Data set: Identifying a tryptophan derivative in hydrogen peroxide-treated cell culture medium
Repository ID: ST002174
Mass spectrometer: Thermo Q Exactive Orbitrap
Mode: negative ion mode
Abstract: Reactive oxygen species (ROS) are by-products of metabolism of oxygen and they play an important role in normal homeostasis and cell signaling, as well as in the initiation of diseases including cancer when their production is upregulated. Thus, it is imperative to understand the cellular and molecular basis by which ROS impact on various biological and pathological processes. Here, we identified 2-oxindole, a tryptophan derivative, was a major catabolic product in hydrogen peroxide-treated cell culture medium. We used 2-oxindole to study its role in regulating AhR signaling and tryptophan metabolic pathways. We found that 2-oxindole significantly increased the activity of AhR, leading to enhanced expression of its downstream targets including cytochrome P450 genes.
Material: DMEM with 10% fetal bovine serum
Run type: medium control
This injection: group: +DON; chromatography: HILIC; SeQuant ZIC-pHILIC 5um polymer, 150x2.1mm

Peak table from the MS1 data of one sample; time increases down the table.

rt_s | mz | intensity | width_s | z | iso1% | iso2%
203 | 273.1279 | 2.1e5 | 5 | - | - | -
203 | 199.1259 | 2.1e5 | 11 | - | - | -
203 | 215.0921 | 1.9e5 | 7 | - | - | -
203 | 241.0842 | 1.7e5 | 10 | - | - | -
203 | 281.1606 | 1.7e5 | 7 | - | - | -
203 | 163.0755 | 1.5e5 | 7 | - | - | -
203 | 175.0966 | 1.4e5 | 7 | - | - | -
203 | 165.0548 | 1.3e5 | 10 | - | - | -
203 | 199.0965 | 1.1e5 | 10 | - | - | -
203 | 231.1234 | 1.0e5 | 5 | - | - | -
203 | 174.0586 | 1.0e5 | 5 | - | - | -
203 | 189.1125 | 9.2e4 | 8 | - | - | -
203 | 183.1019 | 9.1e4 | 11 | - | - | -
203 | 206.0326 | 7.9e4 | 7 | - | - | -
203 | 243.1235 | 7.6e4 | 11 | - | - | -
203 | 149.0598 | 7.4e4 | 8 | - | - | -
203 | 169.0862 | 5.5e4 | 34 | - | - | -
203 | 227.0923 | 5.0e4 | 11 | - | - | -
203 | 281.1031 | 4.4e4 | 8 | - | - | -
203 | 259.1186 | 4.4e4 | 17 | - | - | -
203 | 205.1081 | 4.2e4 | 13 | - | - | -
203 | 203.0681 | 3.6e4 | 26 | - | - | -
203 | 199.2293 | 3.4e4 | 10 | - | - | -
203 | 294.1111 | 3.2e4 | 31 | - | - | -
203 | 132.0301 | 3.2e4 | 11 | - | - | -
203 | 146.0480 | 2.9e4 | 19 | - | - | -
203 | 186.0665 | 2.9e4 | 15 | - | - | -
203 | 113.0597 | 2.9e4 | 21 | - | - | -
203 | 244.0836 | 2.5e4 | 15 | - | - | -
203 | 88.0393 | 2.5e4 | 16 | - | - | -
205 | 182.0451 | 2.2e5 | 8 | - | - | -
205 | 217.1077 | 6.2e4 | 13 | - | - | -
205 | 253.0842 | 4.0e4 | 13 | - | - | -
205 | 141.0196 | 4.0e4 | 20 | - | - | -
205 | 108.0445 | 3.7e4 | 68 | - | - | -
205 | 118.0287 | 3.7e4 | 8 | - | - | -
206 | 185.0574 | 4.0e4 | 50 | - | - | -
206 | 178.0264 | 3.9e4 | 12 | - | - | -
206 | 181.0513 | 3.4e4 | 18 | - | - | -
206 | 281.1157 | 2.3e4 | 15 | - | - | -
208 | 155.0704 | 1.4e5 | 17 | - | - | -
208 | 106.0996 | 5.0e4 | 40 | - | - | -
208 | 283.1188 | 3.7e4 | 22 | - | - | -
208 | 241.1205 | 3.4e4 | 18 | - | - | -
208 | 226.2696 | 3.2e4 | 16 | - | - | -
208 | 88.3866 | 2.7e4 | 18 | - | - | -
210 | 112.9974 | 1.3e5 | 15 | - | - | -
210 | 169.0974 | 1.1e5 | 75 | - | - | -
210 | 113.0706 | 8.4e4 | 12 | - | - | -
210 | 357.0620 | 6.7e4 | 15 | - | - | -
211 | 69.0052 | 2.0e5 | 20 | - | - | -
211 | 628.5226 | 6.3e4 | 20 | - | - | -
211 | 110.0237 | 4.6e4 | 57 | - | - | -
211 | 68.9634 | 4.1e4 | 12 | - | - | -
213 | 117.0193 | 1.6e5 | 6 | - | - | -
213 | 178.0226 | 9.7e4 | 14 | - | - | -
213 | 206.0463 | 5.8e4 | 37 | - | - | -
213 | 113.3172 | 5.4e4 | 17 | - | - | -
213 | 168.0493 | 5.4e4 | 108 | - | - | -
213 | 279.3482 | 4.0e4 | 14 | - | - | -
213 | 273.0607 | 3.8e4 | 17 | - | - | -
213 | 112.6524 | 3.8e4 | 13 | - | - | -
213 | 140.9645 | 3.0e4 | 9 | - | - | -
213 | 78.2944 | 2.5e4 | 15 | - | - | -
214 | 113.3151 | 7.1e4 | 15 | - | - | -
214 | 112.6550 | 6.9e4 | 11 | - | - | -
214 | 116.9275 | 6.1e4 | 16 | - | - | -
214 | 905.0799 | 5.5e4 | 22 | - | - | -
214 | 199.0065 | 5.2e4 | 24 | - | - | -
214 | 461.7751 | 5.1e4 | 17 | - | - | -
214 | 116.0706 | 4.6e4 | 52 | - | - | -
214 | 246.0995 | 4.6e4 | 35 | - | - | -
214 | 353.5458 | 4.1e4 | 18 | - | - | -
214 | 133.8882 | 3.9e4 | 21 | - | - | -
214 | 127.0390 | 3.7e4 | 38 | - | - | -
214 | 157.1324 | 3.2e4 | 20 | - | - | -
216 | 94.9919 | 6.6e4 | 25 | - | - | -
216 | 164.0344 | 4.5e4 | 24 | - | - | -
216 | 112.6534 | 4.4e4 | 18 | - | - | -
216 | 199.5041 | 4.0e4 | 11 | - | - | -
216 | 194.0176 | 3.9e4 | 18 | - | - | -
216 | 279.3427 | 3.8e4 | 12 | - | - | -
216 | 133.8873 | 3.3e4 | 13 | - | - | -
216 | 146.9650 | 3.2e4 | 56 | - | - | -
217 | 220.0335 | 6.7e4 | 18 | - | - | -
217 | 206.0678 | 5.3e4 | 51 | - | - | -
217 | 185.0462 | 4.5e4 | 14 | - | - | -
217 | 139.9745 | 4.1e4 | 15 | - | - | -
217 | 250.0366 | 3.9e4 | 8 | - | - | -
217 | 162.0300 | 3.2e4 | 24 | - | - | -
218 | 68.9844 | 2.5e5 | 13 | - | - | -
218 | 106.0206 | 1.9e5 | 8 | - | - | -
218 | 166.9565 | 7.1e4 | 133 | - | - | -
218 | 250.0443 | 4.9e4 | 20 | - | - | -
218 | 98.9657 | 4.3e4 | 29 | - | - | -
218 | 115.4446 | 3.3e4 | 11 | - | - | -
218 | 88.0393 | 2.3e4 | 10 | - | - | -
220 | 202.0286 | 2.4e5 | 19 | - | - | -
220 | 131.0703 | 1.5e5 | 37 | - | - | -
220 | 151.0391 | 1.4e5 | 13 | - | - | -
220 | 135.0093 | 1.0e5 | 18 | - | - | -
220 | 156.9422 | 5.4e4 | 30 | - | - | -
220 | 249.0892 | 5.2e4 | 31 | - | - | -
220 | 905.0630 | 4.6e4 | 20 | - | - | -
220 | 136.0018 | 4.6e4 | 17 | - | - | -
220 | 253.1207 | 4.3e4 | 12 | - | - | -
220 | 192.0660 | 3.9e4 | 51 | - | - | -
220 | 212.0573 | 3.6e4 | 57 | - | - | -
220 | 226.0925 | 2.8e4 | 30 | - | - | -
220 | 235.1700 | 2.5e4 | 12 | - | - | -
221 | 193.1075 | 2.1e5 | 24 | - | - | -
221 | 213.0552 | 1.8e5 | 13 | 1 | 17 | -
221 | 171.0114 | 9.0e4 | 21 | - | - | -
221 | 172.9906 | 8.9e4 | 11 | - | - | -
221 | 197.9684 | 8.9e4 | 22 | - | - | -
221 | 136.0475 | 4.8e4 | 19 | - | - | -
221 | 190.0503 | 3.9e4 | 35 | - | - | -
221 | 353.5493 | 3.5e4 | 11 | - | - | -
221 | 195.0881 | 3.2e4 | 20 | - | - | -
221 | 256.0953 | 3.1e4 | 9 | - | - | -
222 | 122.9665 | 7.8e4 | 196 | - | - | -
222 | 139.0696 | 3.5e4 | 31 | - | - | -
222 | 82.0410 | 3.1e4 | 14 | - | - | -
222 | 83.0433 | 2.8e4 | 38 | - | - | -
222 | 241.1205 | 2.8e4 | 8 | - | - | -
222 | 162.0412 | 2.5e4 | 24 | - | - | -
223 | 137.0234 | 1.6e5 | 18 | - | - | -
223 | 188.0346 | 6.3e4 | 23 | - | - | -
223 | 105.0546 | 5.9e4 | 25 | - | - | -
223 | 245.1156 | 4.5e4 | 5 | - | - | -
223 | 186.0414 | 4.1e4 | 21 | - | - | -
223 | 160.0429 | 4.1e4 | 36 | - | - | -
223 | 120.0431 | 3.8e4 | 14 | - | - | -
223 | 188.0822 | 3.7e4 | 30 | - | - | -
225 | 180.0328 | 8.6e4 | 21 | - | - | -
225 | 117.0546 | 2.5e4 | 11 | - | - | -
226 | 233.1545 | 3.1e4 | 54 | - | - | -
229 | 179.0107 | 1.1e5 | 13 | - | - | -
229 | 91.0373 | 8.6e4 | 13 | - | - | -
229 | 162.9592 | 8.5e4 | 148 | - | - | -
229 | 242.0069 | 6.2e4 | 13 | - | - | -
229 | 91.0387 | 5.5e4 | 17 | - | - | -
229 | 228.9315 | 5.3e4 | 61 | - | - | -
229 | 159.1017 | 3.1e4 | 55 | - | - | -
229 | 150.9982 | 3.0e4 | 9 | - | - | -
229 | 178.0536 | 3.0e4 | 24 | - | - | -
230 | 91.0051 | 1.3e5 | 14 | - | - | -
230 | 149.9673 | 8.4e4 | 13 | - | - | -
230 | 116.9275 | 3.6e4 | 42 | - | - | -
230 | 154.0864 | 2.3e4 | 28 | - | - | -
231 | 166.9770 | 6.7e4 | 5 | - | - | -
231 | 296.1268 | 3.2e4 | 26 | - | - | -
231 | 244.0838 | 2.6e4 | 31 | - | - | -
232 | 146.0480 | 2.8e4 | 28 | - | - | -
232 | 203.0569 | 2.3e4 | 27 | - | - | -
235 | 250.0365 | 3.1e4 | 23 | - | - | -
236 | 119.0352 | 1.0e5 | 12 | - | - | -
236 | 199.0620 | 4.9e4 | 28 | - | - | -
236 | 226.1095 | 4.3e4 | 23 | - | - | -
236 | 124.0587 | 4.0e4 | 28 | - | - | -
236 | 175.0981 | 3.8e4 | 28 | - | - | -
236 | 96.0193 | 3.6e4 | 15 | - | - | -
236 | 288.0385 | 3.5e4 | 10 | - | - | -
236 | 153.0772 | 3.5e4 | 28 | - | - | -
236 | 110.0712 | 3.2e4 | 22 | - | - | -
236 | 83.0377 | 3.0e4 | 39 | - | - | -
236 | 202.1092 | 2.9e4 | 37 | - | - | -
236 | 132.0305 | 2.7e4 | 16 | - | - | -
236 | 184.0972 | 2.4e4 | 18 | - | - | -
236 | 116.0423 | 2.4e4 | 31 | - | - | -
236 | 211.0814 | 2.3e4 | 11 | - | - | -
238 | 181.9733 | 7.0e4 | 27 | - | - | -
238 | 187.0984 | 4.7e4 | 17 | - | - | -
238 | 199.0980 | 2.2e4 | 9 | - | - | -
239 | 166.9776 | 1.5e5 | 10 | - | - | -
239 | 234.0769 | 4.4e4 | 51 | - | - | -
239 | 241.0729 | 3.1e4 | 24 | - | - | -
240 | 166.0176 | 8.1e4 | 12 | - | - | -
240 | 115.0502 | 5.7e4 | 158 | - | - | -
240 | 72.0080 | 4.2e4 | 40 | - | - | -
240 | 181.9910 | 4.2e4 | 14 | - | - | -
240 | 156.9421 | 4.1e4 | 18 | - | - | -
240 | 305.0242 | 2.6e4 | 12 | - | - | -
240 | 280.1317 | 2.4e4 | 17 | - | - | -
241 | 106.0600 | 2.1e5 | 9 | - | - | -
241 | 91.0056 | 8.8e4 | 28 | - | - | -
241 | 107.0555 | 8.1e4 | 19 | - | - | -
241 | 165.9401 | 7.6e4 | 13 | - | - | -
241 | 107.0155 | 7.5e4 | 18 | - | - | -
241 | 142.0500 | 2.2e4 | 23 | - | - | -
243 | 106.0204 | 2.3e5 | 14 | - | - | -
243 | 114.0186 | 5.2e4 | 159 | - | - | -
243 | 125.1079 | 2.3e4 | 9 | - | - | -
243 | 166.0977 | 2.3e4 | 30 | - | - | -
244 | 209.0451 | 7.0e4 | 45 | - | - | -
244 | 162.0044 | 4.0e4 | 68 | - | - | -
244 | 164.0201 | 3.1e4 | 35 | - | - | -
244 | 173.9940 | 2.4e4 | 9 | - | - | -
244 | 135.9700 | 2.2e4 | 16 | - | - | -
249 | 102.0631 | 3.5e4 | 38 | - | - | -
